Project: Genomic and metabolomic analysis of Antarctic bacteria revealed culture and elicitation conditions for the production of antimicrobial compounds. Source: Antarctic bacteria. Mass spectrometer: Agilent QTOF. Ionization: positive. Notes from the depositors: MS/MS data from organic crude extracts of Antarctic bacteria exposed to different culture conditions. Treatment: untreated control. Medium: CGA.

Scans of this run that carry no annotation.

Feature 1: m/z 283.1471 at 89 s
large [> 25 %] at m/z 99.9874, 147.0872, 165.0556.

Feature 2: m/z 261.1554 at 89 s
large [> 25 %] at m/z 86.0657, 120.0476.
small [≤ 25 %] at m/z 86.0302, 87.0708, 91.0245, 96.0092, 105.0374, 113.0057, 121.0513, 148.0421, 170.0765, 188.1080, 189.1086, 216.0986.

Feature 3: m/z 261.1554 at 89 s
large [> 25 %] at m/z 69.0407, 86.0654, 91.0230, 103.0232, 105.0370, 113.0017, 120.0485.
small [≤ 25 %] at m/z 56.9934, 85.0075, 86.0071, 93.0397, 121.0477, 129.0355, 147.0645.

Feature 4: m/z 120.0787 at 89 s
large [> 25 %] at m/z 50.9969, 65.0109, 77.0085, 91.0238.
small [≤ 25 %] at m/z 49.9890, 51.9131, 53.0104, 55.0270, 57.9625, 66.9997, 67.0286, 74.8916, 74.9924, 103.0217.

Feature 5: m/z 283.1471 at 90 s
large [> 25 %] at m/z 109.0600, 141.1002, 187.0701, 187.9707, 283.1470.
small [≤ 25 %] at m/z 73.0651, 79.0561, 156.1002, 165.0532, 167.0547, 193.1233, 210.1478, 224.0856, 250.9707.

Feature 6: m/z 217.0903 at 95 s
large [> 25 %] at m/z 57.0681, 71.0461, 119.0834, 145.0940, 147.0819, 173.0252, 189.1226, 191.0638.
small [≤ 25 %] at m/z 95.0829, 98.0562, 121.1025, 177.1039, 190.0844, 201.1287.

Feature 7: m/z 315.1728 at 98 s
large [> 25 %] at m/z 315.1733.
small [≤ 25 %] at m/z 86.0959, 109.0612, 126.0894, 143.1242, 145.0775, 171.0593, 187.0745, 200.1466, 226.0378, 246.1527, 272.1553, 298.2710, 300.2907.

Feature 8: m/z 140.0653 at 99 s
large [> 25 %] at m/z 96.0783, 140.0674.
small [≤ 25 %] at m/z 55.0158, 69.0302, 80.9941, 81.0693, 84.9594, 85.0646, 95.0811, 96.0532, 97.0800, 105.0663, 115.0857, 128.0602.

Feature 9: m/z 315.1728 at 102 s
large [> 25 %] at m/z 315.1742.
small [≤ 25 %] at m/z 97.0420, 120.0766, 152.1100, 182.0577, 189.0575, 192.0820, 205.0211, 245.1596, 273.0578.

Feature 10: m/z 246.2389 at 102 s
large [> 25 %] at m/z 246.2421.
small [≤ 25 %] at m/z 68.0470, 70.0618, 95.0861, 120.0785, 139.1094, 187.1511, 213.1227, 218.1317.

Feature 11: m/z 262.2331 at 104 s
large [> 25 %] at m/z 262.2361.
small [≤ 25 %] at m/z 86.0623, 132.0992, 179.0891, 195.0204, 211.8894, 215.2157, 218.2034, 219.0881, 220.0513, 234.1240, 244.2210, 247.0920, 259.2548.

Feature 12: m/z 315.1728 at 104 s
large [> 25 %] at m/z 315.1739.
small [≤ 25 %] at m/z 69.0335, 104.9962, 120.0850, 132.0766, 183.0621, 203.1163, 213.0906, 253.1833, 257.1060, 271.2001, 287.1491, 300.1589, 313.3665.

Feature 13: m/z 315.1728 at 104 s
large [> 25 %] at m/z 93.0666, 174.0746, 315.1719.
small [≤ 25 %] at m/z 82.9433, 85.0245, 97.0254, 123.1142, 159.0903, 178.0788, 183.0757, 211.1112, 225.0653, 256.2658, 273.0539.

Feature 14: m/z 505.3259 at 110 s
large [> 25 %] at m/z 505.3328.
small [≤ 25 %] at m/z 91.0572, 111.0811, 126.0500, 166.0819, 208.0435, 211.9884, 223.1001, 279.1711, 332.0128, 355.9081, 424.1443, 464.1344, 489.3100.

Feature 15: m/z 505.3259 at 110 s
large [> 25 %] at m/z 505.3296.
small [≤ 25 %] at m/z 57.0321, 98.0569, 112.1085, 120.0783, 140.0641, 145.1137, 219.0969, 238.1253, 264.1945, 351.3574, 429.2962, 448.2196, 470.2471.

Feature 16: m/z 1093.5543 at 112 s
large [> 25 %] at m/z 1093.5583.
small [≤ 25 %] at m/z 456.2478, 900.1861, 945.5032, 1030.7295, 1040.0725.

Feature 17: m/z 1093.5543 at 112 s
large [> 25 %] at m/z 1093.5679.
small [≤ 25 %] at m/z 559.3347, 739.2738, 826.4182, 900.8025, 932.4697, 987.4657, 1016.3815, 1027.5149, 1028.8097, 1029.2423, 1052.2668, 1063.5255, 1087.7577.

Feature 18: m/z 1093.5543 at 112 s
large [> 25 %] at m/z 1093.5645.
small [≤ 25 %] at m/z 160.0340, 254.1537, 486.9022, 561.9858, 564.9406, 722.4219, 781.2428, 870.0892, 1013.8986, 1031.0317, 1052.5575, 1079.1305, 1088.7954.

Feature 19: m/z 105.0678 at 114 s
large [> 25 %] at m/z 77.0371, 105.0694.
small [≤ 25 %] at m/z 51.0227, 51.9832, 52.0683, 60.0484, 79.0539, 91.0527, 92.0562.

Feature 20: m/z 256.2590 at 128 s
large [> 25 %] at m/z 97.0633, 102.0900, 140.0673, 239.0085.

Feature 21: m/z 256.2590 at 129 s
large [> 25 %] at m/z 88.0749, 189.0632, 256.2619.
small [≤ 25 %] at m/z 72.0872, 85.1087, 91.0532, 102.0899, 108.0869, 119.0811, 129.9542, 138.0508, 140.0657, 141.0735, 212.2338.

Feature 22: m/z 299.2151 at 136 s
large [> 25 %] at m/z 69.0691, 103.0501, 133.0984, 160.9881, 196.0957, 255.1798, 257.2325, 265.1639, 282.2707, 284.2901.

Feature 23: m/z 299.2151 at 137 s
large [> 25 %] at m/z 282.2755, 283.2762.
small [≤ 25 %] at m/z 104.0659, 282.2415.

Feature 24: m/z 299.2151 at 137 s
large [> 25 %] at m/z 282.2782, 299.2192.
small [≤ 25 %] at m/z 82.0239, 86.0568, 88.0704, 118.0824, 228.2266, 240.2686, 246.2450, 283.2859, 284.2908.

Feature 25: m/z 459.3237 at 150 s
large [> 25 %] at m/z 459.3303.
small [≤ 25 %] at m/z 459.1811, 459.3919, 459.4734, 459.7477.

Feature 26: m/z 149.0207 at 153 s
large [> 25 %] at m/z 65.0559, 89.0818, 93.0526, 121.0553, 133.1046, 134.1141.

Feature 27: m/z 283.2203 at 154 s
large [> 25 %] at m/z 283.2216.
small [≤ 25 %] at m/z 81.0669, 89.0600, 117.0884, 179.1153, 239.1506.

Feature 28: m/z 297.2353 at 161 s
large [> 25 %] at m/z 105.0702, 158.1916, 282.2832, 297.2380.

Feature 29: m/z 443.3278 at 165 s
large [> 25 %] at m/z 341.0188, 429.0846, 443.3308.
small [≤ 25 %] at m/z 73.0472, 133.1185, 342.0226, 343.0157, 382.2457, 397.1366, 426.3479, 428.3494, 430.0865, 431.0803, 431.1022.

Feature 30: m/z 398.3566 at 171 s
large [> 25 %] at m/z 398.3595.
small [≤ 25 %] at m/z 87.0432, 193.1237, 256.2543, 338.3365, 381.3238, 383.3805.

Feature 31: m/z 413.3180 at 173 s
large [> 25 %] at m/z 413.3199.
small [≤ 25 %] at m/z 67.0522, 396.3522.

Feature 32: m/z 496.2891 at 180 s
large [> 25 %] at m/z 311.2894.

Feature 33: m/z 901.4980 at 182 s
large [> 25 %] at m/z 901.5052.
small [≤ 25 %] at m/z 523.9295, 599.5173, 737.1780, 757.4437.

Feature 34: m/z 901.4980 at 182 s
large [> 25 %] at m/z 756.5692, 901.5042.
small [≤ 25 %] at m/z 465.1745, 601.1894, 684.2743, 727.4470, 733.7272, 737.1500, 834.4788, 836.4972, 846.3940, 898.6443.

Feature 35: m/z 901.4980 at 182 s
large [> 25 %] at m/z 219.1702, 237.1781, 324.2500, 465.1703, 683.3325, 790.3438, 846.4125.
small [≤ 25 %] at m/z 232.1282, 642.4578, 665.3135, 684.3310, 812.2751, 857.5329, 865.7106.

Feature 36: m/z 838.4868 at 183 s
large [> 25 %] at m/z 838.4935.
small [≤ 25 %] at m/z 328.0810, 430.9051, 604.2935, 622.3470, 681.1749, 782.4360, 834.3292.

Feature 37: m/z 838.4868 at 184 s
large [> 25 %] at m/z 838.4993.
small [≤ 25 %] at m/z 115.0723, 329.1011, 346.0940, 349.1506, 430.9156, 726.3680, 728.8654, 772.2568, 773.5551, 782.4102, 803.3705, 822.5555, 823.6715.

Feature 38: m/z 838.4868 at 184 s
large [> 25 %] at m/z 158.9634, 219.1711, 220.1755, 223.0891, 328.0858, 348.1121, 402.1617, 562.5049, 621.3451, 688.3982, 696.3398, 721.3569, 782.4416, 838.4980.

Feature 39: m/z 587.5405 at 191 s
large [> 25 %] at m/z 587.5478.
small [≤ 25 %] at m/z 72.0801.

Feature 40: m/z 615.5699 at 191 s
large [> 25 %] at m/z 615.5789.
small [≤ 25 %] at m/z 59.0587, 111.0589, 343.2186, 396.3263, 531.0206, 597.4895, 598.4792, 612.1411.

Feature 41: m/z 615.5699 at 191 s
large [> 25 %] at m/z 615.5789.
small [≤ 25 %] at m/z 57.9845, 58.0364, 88.0440, 135.1135, 151.1443, 252.1614, 257.1607, 362.2907, 475.3378, 542.3809, 551.4006, 613.1937, 613.6818.

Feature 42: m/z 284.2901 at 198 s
large [> 25 %] at m/z 55.0521.

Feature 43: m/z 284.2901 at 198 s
large [> 25 %] at m/z 83.0839, 116.1033, 125.0930.
small [≤ 25 %] at m/z 114.0921.

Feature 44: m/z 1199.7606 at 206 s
large [> 25 %] at m/z 101.0980, 147.0616, 221.0913, 324.1121, 355.0660, 489.2303, 590.3126, 639.8851, 886.8680, 891.4556, 978.1111, 1057.5787.
small [≤ 25 %] at m/z 219.1704, 429.0850.

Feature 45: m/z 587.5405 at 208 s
large [> 25 %] at m/z 587.5449.
small [≤ 25 %] at m/z 109.1002, 144.1747, 167.1435, 219.1698, 235.1249, 250.1808, 281.2438, 304.2656, 308.2895, 331.1930, 345.2396, 396.3584, 534.4932.

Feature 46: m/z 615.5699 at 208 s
large [> 25 %] at m/z 615.5776.
small [≤ 25 %] at m/z 87.0507, 88.0573, 160.0343, 298.2994.

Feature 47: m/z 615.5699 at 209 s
large [> 25 %] at m/z 615.5756.
small [≤ 25 %] at m/z 57.0689, 72.0841, 89.1090, 111.1121, 230.0948, 242.2837, 336.3416, 338.3368, 376.2510, 534.5692, 535.5562, 573.3609, 587.3235.

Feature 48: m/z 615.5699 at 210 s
large [> 25 %] at m/z 261.1633, 270.2981, 334.3033, 345.2237, 371.2234, 374.2943, 376.2637, 439.3312, 458.4086, 532.4146, 599.5873, 612.7742.

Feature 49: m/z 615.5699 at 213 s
large [> 25 %] at m/z 615.5779.
small [≤ 25 %] at m/z 57.0707, 141.1008, 203.1846, 307.3091, 331.1807, 391.2193, 473.7484, 515.4445, 542.4824, 565.0012.

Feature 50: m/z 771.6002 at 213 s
large [> 25 %] at m/z 771.6079.
small [≤ 25 %] at m/z 153.1239, 155.1044, 242.2764, 493.3974, 570.9235, 755.4688, 767.2043, 767.3074.

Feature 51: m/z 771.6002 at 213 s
large [> 25 %] at m/z 771.6091.
small [≤ 25 %] at m/z 57.0712, 67.0517, 69.0719, 110.0584, 195.1002, 227.2303, 227.9499, 293.1739, 366.9591, 430.0769, 489.3452, 502.9393, 515.3758.

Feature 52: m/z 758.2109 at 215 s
large [> 25 %] at m/z 758.2205.
small [≤ 25 %] at m/z 73.0458, 221.0791, 281.0490, 281.0620, 282.0504, 371.0964, 429.0852, 430.0768, 503.1090, 503.1887, 504.1082, 505.1056, 505.3462.

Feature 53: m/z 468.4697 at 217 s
large [> 25 %] at m/z 468.4762.
small [≤ 25 %] at m/z 180.1456, 202.2139, 203.2243, 230.2458, 231.2647, 233.1728, 265.9650, 283.2640, 286.0535, 289.9559, 333.9488, 423.3309, 450.4543.

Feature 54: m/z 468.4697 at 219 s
large [> 25 %] at m/z 212.2359, 230.2463, 468.4729.
small [≤ 25 %] at m/z 62.0590, 73.0296, 85.0996, 184.2048, 202.2157, 213.2371, 231.2501, 283.2571, 450.4688.

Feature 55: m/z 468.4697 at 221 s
large [> 25 %] at m/z 202.2136, 212.2351, 230.2489, 231.2503, 283.2736.
small [≤ 25 %] at m/z 229.2140, 242.2900, 262.2165, 385.9687, 466.1765.

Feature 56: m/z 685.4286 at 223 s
large [> 25 %] at m/z 685.4368.

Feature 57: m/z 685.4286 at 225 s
large [> 25 %] at m/z 685.4373.

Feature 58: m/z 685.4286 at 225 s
large [> 25 %] at m/z 685.4385.
small [≤ 25 %] at m/z 685.8329.

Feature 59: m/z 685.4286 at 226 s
large [> 25 %] at m/z 685.4377.
small [≤ 25 %] at m/z 685.7576.

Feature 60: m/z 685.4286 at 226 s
large [> 25 %] at m/z 685.4366.
small [≤ 25 %] at m/z 685.5574.
